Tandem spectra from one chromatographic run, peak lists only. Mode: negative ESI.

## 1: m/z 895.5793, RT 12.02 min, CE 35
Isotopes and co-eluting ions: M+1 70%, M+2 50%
strong (>30%): 849.575 748.612
medium (5-30%): 650.085 586.484 555.237 466.458 445.425 376.944 143.822 119.868 92.092

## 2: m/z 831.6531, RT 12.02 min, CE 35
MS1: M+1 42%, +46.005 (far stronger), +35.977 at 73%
strong (>30%): 649.824 619.462 572.604 365.765 324.838 261.811 218.750 197.941 162.113 140.867 117.949

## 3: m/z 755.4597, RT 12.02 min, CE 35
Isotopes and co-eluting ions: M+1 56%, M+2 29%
strong (>30%): 709.454 700.131 577.356 303.040 223.819 209.815 196.787 133.037
medium (5-30%): 132.966 108.984 103.903 94.099 92.038

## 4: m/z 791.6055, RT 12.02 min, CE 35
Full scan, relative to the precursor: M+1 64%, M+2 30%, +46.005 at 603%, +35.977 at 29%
strong (>30%): 745.599 655.551 613.307 542.459 277.825 259.828 220.183
medium (5-30%): 279.869 240.013 154.917 149.917

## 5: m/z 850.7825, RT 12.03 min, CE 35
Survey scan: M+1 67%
strong (>30%): 299.779 280.353 207.056 193.247 190.176 156.138 146.126 106.845 96.987

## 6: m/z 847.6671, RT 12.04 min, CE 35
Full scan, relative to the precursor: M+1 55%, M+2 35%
strong (>30%): 811.267 801.664 669.566 627.517 454.095 219.898 134.961
medium (5-30%): 147.813 121.891 92.876

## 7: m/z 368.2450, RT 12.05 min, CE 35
strong (>30%): 359.746 324.091 296.097 195.168 172.069 168.193 149.926 94.094 61.915

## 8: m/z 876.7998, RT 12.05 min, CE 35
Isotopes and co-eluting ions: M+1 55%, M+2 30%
strong (>30%): 791.581 276.121 120.094 105.876 99.111 96.967

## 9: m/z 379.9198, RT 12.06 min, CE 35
strong (>30%): 175.959 174.955 146.960
medium (5-30%): 282.128 248.977 147.964 140.043

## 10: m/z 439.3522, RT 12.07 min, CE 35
strong (>30%): 234.910 174.955 166.924
medium (5-30%): 322.347 283.854 277.222 211.255 202.799 192.009 183.205 74.064

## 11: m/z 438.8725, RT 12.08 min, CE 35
strong (>30%): 234.911 166.923
medium (5-30%): 240.039 227.888 192.768 174.955 106.879

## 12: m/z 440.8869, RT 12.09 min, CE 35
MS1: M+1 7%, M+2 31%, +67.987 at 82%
strong (>30%): 304.913 174.955
medium (5-30%): 146.960
weak (<5%): 351.023 171.941 152.874 84.873

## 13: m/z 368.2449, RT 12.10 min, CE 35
strong (>30%): 341.897 324.092 296.096 293.702 258.275 224.076 222.024 221.029 212.831 199.045 176.104 169.176 146.913 143.964 123.995

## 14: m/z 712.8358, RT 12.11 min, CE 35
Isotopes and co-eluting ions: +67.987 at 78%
strong (>30%): 440.889 304.915 174.957
medium (5-30%): 438.655 428.306 383.924 372.901 100.883 99.102

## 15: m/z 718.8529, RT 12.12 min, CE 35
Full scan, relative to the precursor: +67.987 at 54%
strong (>30%): 378.920 242.943 174.956
medium (5-30%): 705.147 491.812 402.788 392.066 310.932 296.066 236.220 134.932 123.870

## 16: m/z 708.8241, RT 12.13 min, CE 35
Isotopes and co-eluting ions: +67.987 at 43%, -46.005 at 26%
strong (>30%): 555.097 530.236 232.915 174.956 164.927 135.861
medium (5-30%): 238.883 150.152

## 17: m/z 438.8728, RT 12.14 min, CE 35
strong (>30%): 174.955 166.924 97.993
medium (5-30%): 234.909 167.162 105.051 102.910

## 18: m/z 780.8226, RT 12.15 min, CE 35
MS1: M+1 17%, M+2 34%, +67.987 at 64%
strong (>30%): 734.739 512.600 508.872 440.886 304.913 258.111 214.172 174.955
medium (5-30%): 371.387 126.022 122.086 111.993

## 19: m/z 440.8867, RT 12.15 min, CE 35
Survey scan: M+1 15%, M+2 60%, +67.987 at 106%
strong (>30%): 304.913 174.955 146.960
medium (5-30%): 420.948 145.079 122.866
weak (<5%): 410.957 389.982 233.059 161.136 115.043

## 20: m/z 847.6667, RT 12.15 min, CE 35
strong (>30%): 801.661 669.565 627.516
medium (5-30%): 629.274 495.474 344.913 338.930 245.965 109.913 101.901 90.936

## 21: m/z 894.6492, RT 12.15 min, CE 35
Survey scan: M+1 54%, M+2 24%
strong (>30%): 493.375 444.705 383.670 351.680 256.778 115.987 114.098

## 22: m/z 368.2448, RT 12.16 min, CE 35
strong (>30%): 324.092 296.096 241.907 224.076 186.121 165.800 122.831 89.888

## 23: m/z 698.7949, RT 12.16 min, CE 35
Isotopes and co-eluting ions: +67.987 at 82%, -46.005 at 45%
strong (>30%): 425.266 412.498 387.221 341.185 333.890 300.858 261.827 210.035 164.927

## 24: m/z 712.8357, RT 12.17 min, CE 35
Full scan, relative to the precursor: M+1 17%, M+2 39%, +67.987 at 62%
strong (>30%): 440.890 304.915 174.956
medium (5-30%): 660.615 519.814 388.730 372.902 194.766 122.839 112.985 97.959 95.974

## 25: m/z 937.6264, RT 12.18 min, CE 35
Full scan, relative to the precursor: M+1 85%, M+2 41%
strong (>30%): 892.623
medium (5-30%): 738.257 629.760 350.388 333.034 241.240 113.012 112.858 100.965

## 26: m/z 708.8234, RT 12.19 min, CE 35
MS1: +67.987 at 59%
strong (>30%): 390.941 358.108 300.902 271.957 232.916 174.955 164.927 107.900 92.049

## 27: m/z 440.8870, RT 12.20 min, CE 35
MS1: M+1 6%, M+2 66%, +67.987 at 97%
strong (>30%): 304.913 174.955 146.960
weak (<5%): 381.976 349.815 248.925 231.880 160.084 143.108 127.906

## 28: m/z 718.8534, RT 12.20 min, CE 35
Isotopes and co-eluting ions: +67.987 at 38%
strong (>30%): 378.919 242.943 174.956
medium (5-30%): 591.612 490.711 462.283 442.842 421.914 310.931 304.916 302.959 302.065 270.707 134.988 124.965 110.081 101.929

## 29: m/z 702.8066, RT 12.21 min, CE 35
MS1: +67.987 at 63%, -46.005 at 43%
strong (>30%): 304.914 294.884 174.956 164.927
medium (5-30%): 629.514 372.903 343.196 302.102 173.225 103.090

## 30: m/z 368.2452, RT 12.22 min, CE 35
strong (>30%): 324.092 296.097 246.233 224.075 156.054 144.903

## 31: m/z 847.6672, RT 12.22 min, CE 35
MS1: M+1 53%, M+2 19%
strong (>30%): 801.662 669.566 627.517
medium (5-30%): 708.752 641.365 474.762 435.217 432.185 366.954 306.036 241.200 229.175 142.857

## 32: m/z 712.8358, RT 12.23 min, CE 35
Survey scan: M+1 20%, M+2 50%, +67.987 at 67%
strong (>30%): 304.915 174.956
medium (5-30%): 622.976 620.903 537.315 440.890 428.333 372.903 346.401 304.897 300.187 286.027 255.248 198.916 172.206 154.802 146.961 141.143

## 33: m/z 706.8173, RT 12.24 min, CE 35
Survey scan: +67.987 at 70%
strong (>30%): 434.873 304.914 249.260 235.892 174.956 137.143 112.088 99.941

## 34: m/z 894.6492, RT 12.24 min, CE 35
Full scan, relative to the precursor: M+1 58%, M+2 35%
strong (>30%): 777.905 361.969 285.085 264.752 256.759 234.044 116.036 101.002

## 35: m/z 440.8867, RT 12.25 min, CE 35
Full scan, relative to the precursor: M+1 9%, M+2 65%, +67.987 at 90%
strong (>30%): 304.912 174.955 146.960
medium (5-30%): 327.229 203.011
weak (<5%): 154.884

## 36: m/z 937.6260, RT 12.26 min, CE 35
strong (>30%): 892.623
medium (5-30%): 851.442 484.284 321.800 315.245 226.836 201.859 193.200 178.879 142.869 115.923

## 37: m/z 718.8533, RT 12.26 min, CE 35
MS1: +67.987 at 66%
strong (>30%): 672.360 378.920 310.931 242.944 174.956
medium (5-30%): 661.820 524.565 218.124 201.979

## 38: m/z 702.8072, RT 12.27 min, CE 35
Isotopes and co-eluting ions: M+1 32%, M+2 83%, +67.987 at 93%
strong (>30%): 677.007 440.892 304.913 294.885 174.956 164.927

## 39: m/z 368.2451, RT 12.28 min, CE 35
strong (>30%): 324.092 296.097 224.075 199.044
medium (5-30%): 254.062 210.993 177.190 159.933 128.887 124.965 76.991

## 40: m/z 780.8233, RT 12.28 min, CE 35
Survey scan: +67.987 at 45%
strong (>30%): 558.781 440.887 372.900 304.912 174.955
medium (5-30%): 766.280 720.257 188.958 126.916 92.040

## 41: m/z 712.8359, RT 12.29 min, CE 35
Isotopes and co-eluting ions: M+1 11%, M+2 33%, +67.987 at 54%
strong (>30%): 304.915 174.956
medium (5-30%): 587.051 440.890 388.425 372.902 335.275 285.252 276.279 209.111 201.895 150.175

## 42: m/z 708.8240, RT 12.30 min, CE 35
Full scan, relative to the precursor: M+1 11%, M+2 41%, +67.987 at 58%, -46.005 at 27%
strong (>30%): 699.284 470.404 436.874 368.890 300.902 242.944 232.914 174.956 164.927
medium (5-30%): 328.351 220.110

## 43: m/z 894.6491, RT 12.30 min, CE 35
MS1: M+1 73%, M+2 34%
strong (>30%): 738.013 541.183 376.946 321.369 318.821 292.853 273.701 154.090 152.827

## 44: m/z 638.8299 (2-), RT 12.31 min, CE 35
strong (>30%): 502.856 434.870 304.912 173.410 173.401 147.320 147.311
medium (5-30%): 1201.923 565.425 521.419 402.702 295.462 264.750 174.955 147.339 147.301 147.293 147.284

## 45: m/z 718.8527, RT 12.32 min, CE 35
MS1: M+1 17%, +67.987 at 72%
strong (>30%): 242.944 174.956
medium (5-30%): 672.368 426.142 378.919 366.022 310.930 310.153 272.814 244.119 199.886 146.961 122.848 85.057

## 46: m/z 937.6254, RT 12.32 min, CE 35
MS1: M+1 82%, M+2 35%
strong (>30%): 892.622
medium (5-30%): 469.052 443.323 358.291 338.263 201.067 188.820 148.193 133.940 133.030

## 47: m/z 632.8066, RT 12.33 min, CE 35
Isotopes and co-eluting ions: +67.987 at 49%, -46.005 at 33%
strong (>30%): 607.478 533.437 499.577 478.342 462.513 429.689 352.002 301.959 289.863 214.271 109.058

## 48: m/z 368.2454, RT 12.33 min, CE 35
strong (>30%): 341.833 324.092 310.841 296.096 274.010 224.076 199.045 91.967

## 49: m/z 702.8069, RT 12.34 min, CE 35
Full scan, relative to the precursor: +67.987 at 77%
strong (>30%): 372.899 304.913 294.885 174.956 164.927 107.130

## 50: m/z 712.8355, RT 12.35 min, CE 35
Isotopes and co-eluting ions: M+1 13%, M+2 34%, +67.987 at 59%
strong (>30%): 672.256 304.915 243.297 174.956
medium (5-30%): 372.903 359.700 312.151

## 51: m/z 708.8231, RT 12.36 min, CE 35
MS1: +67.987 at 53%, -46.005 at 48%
strong (>30%): 634.166 633.099 270.173 264.720 236.768 125.934 122.862 106.946 88.872

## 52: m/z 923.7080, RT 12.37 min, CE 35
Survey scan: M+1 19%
strong (>30%): 877.702 745.612 571.834 369.400 366.874 262.066 252.842 228.907 204.176 191.923 191.175 147.906 133.958 108.977

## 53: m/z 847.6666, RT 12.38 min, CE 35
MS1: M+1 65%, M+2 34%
strong (>30%): 801.665 669.565 627.519
medium (5-30%): 741.883 350.839 127.002 96.950 95.925 95.002 89.977

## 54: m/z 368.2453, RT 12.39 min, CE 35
strong (>30%): 324.093 271.709 240.736 232.052 219.798 216.090 208.002 207.206 160.063 152.127 72.961

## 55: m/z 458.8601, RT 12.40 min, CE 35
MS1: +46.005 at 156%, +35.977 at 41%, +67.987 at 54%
strong (>30%): 391.269 323.385 275.996 191.222 174.955 146.960 123.977 123.097

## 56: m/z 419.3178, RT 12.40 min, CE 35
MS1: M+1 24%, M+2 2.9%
strong (>30%): 388.388 363.957 357.282 310.993 176.968 160.844 89.024 66.917

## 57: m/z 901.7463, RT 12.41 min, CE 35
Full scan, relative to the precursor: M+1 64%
strong (>30%): 533.686 289.101 273.777 251.825 230.092 203.144 140.062 98.056 93.876

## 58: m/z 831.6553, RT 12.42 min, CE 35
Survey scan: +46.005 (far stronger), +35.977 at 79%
strong (>30%): 699.558 372.237 360.684 232.056 159.120 154.000 135.877 128.898 105.122

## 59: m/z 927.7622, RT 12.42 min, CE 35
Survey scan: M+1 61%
strong (>30%): 770.306 732.064 580.235 478.709 471.534 443.361 400.897 354.812 242.164 152.986 147.060 127.159 126.856 108.969 94.926

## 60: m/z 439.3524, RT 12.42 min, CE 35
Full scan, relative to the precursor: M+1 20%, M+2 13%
strong (>30%): 173.406 147.316 147.307
medium (5-30%): 302.633 219.154 147.340 147.332 147.324 147.299 147.291 147.274 105.681 104.445 102.334 101.804 99.073 70.623 65.413

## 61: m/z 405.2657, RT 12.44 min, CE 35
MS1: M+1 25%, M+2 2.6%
strong (>30%): 332.269
medium (5-30%): 360.265 331.266 314.259 219.143 65.065

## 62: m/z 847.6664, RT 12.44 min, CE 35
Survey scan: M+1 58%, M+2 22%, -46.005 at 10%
strong (>30%): 801.661 669.567 627.517
medium (5-30%): 574.862 519.537 480.069 377.081 131.069 119.903 103.969 99.925

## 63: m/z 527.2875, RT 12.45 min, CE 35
strong (>30%): 481.283 391.233
medium (5-30%): 498.084 350.833 312.049 293.336 289.300 248.860 217.147 142.024 119.008

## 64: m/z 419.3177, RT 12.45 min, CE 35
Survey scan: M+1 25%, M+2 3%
strong (>30%): 357.281 332.336 174.821 89.024
medium (5-30%): 93.880

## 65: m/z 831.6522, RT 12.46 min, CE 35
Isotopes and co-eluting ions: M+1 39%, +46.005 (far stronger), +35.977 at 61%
strong (>30%): 735.072 699.552 606.923 579.389 434.296 421.233 366.439 319.783 312.974 225.196 186.129 172.983 145.997 119.950 116.085 106.102 95.948

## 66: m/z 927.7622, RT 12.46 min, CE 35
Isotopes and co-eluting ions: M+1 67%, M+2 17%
strong (>30%): 173.409 147.314 147.307
medium (5-30%): 461.515 211.875 207.743 185.574 173.416 166.670 153.528 147.336 147.297 147.291 147.285 133.449 115.528 105.144

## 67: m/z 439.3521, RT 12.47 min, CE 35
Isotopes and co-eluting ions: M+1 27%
strong (>30%): 321.966 174.955 167.942 132.963 103.069

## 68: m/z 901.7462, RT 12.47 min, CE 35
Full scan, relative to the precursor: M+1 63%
strong (>30%): 714.174 482.733 331.652 322.158 163.834 132.092 123.981 100.968 98.063

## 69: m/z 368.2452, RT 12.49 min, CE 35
strong (>30%): 322.809 315.919 122.158

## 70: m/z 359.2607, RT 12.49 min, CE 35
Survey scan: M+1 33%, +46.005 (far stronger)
strong (>30%): 331.266 164.926
medium (5-30%): 341.246 263.168 180.068 174.001 162.985 154.897

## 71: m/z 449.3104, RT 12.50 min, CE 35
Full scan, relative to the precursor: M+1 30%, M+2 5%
strong (>30%): 278.071 256.912 216.842 114.970 97.927

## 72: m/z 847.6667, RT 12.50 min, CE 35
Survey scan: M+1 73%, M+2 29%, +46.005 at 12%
strong (>30%): 801.662 669.565 627.518 482.911
medium (5-30%): 777.951 663.210 630.727 585.531 322.188 320.876 266.143 200.044 185.163

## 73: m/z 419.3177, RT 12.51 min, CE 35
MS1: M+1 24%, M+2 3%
strong (>30%): 407.734 357.281 312.069 177.958 98.082 89.024
medium (5-30%): 139.014 96.874

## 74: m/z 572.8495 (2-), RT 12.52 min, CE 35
strong (>30%): 173.405 164.926
medium (5-30%): 1031.497 797.948 562.907 518.155 486.903 436.873 436.639 432.651 371.521 368.888 300.900 276.237 242.942 234.181 232.913 174.955

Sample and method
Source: Homo sapiens
MS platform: Obitrap ID-X Tribrid
Run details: decomposition stage: Fresh; clinical group: deceased body donor; material: tibial bone; time: 2-10 days (fresh, pre-placement); method: HILIC, negative ESI, metabolomics
Dataset: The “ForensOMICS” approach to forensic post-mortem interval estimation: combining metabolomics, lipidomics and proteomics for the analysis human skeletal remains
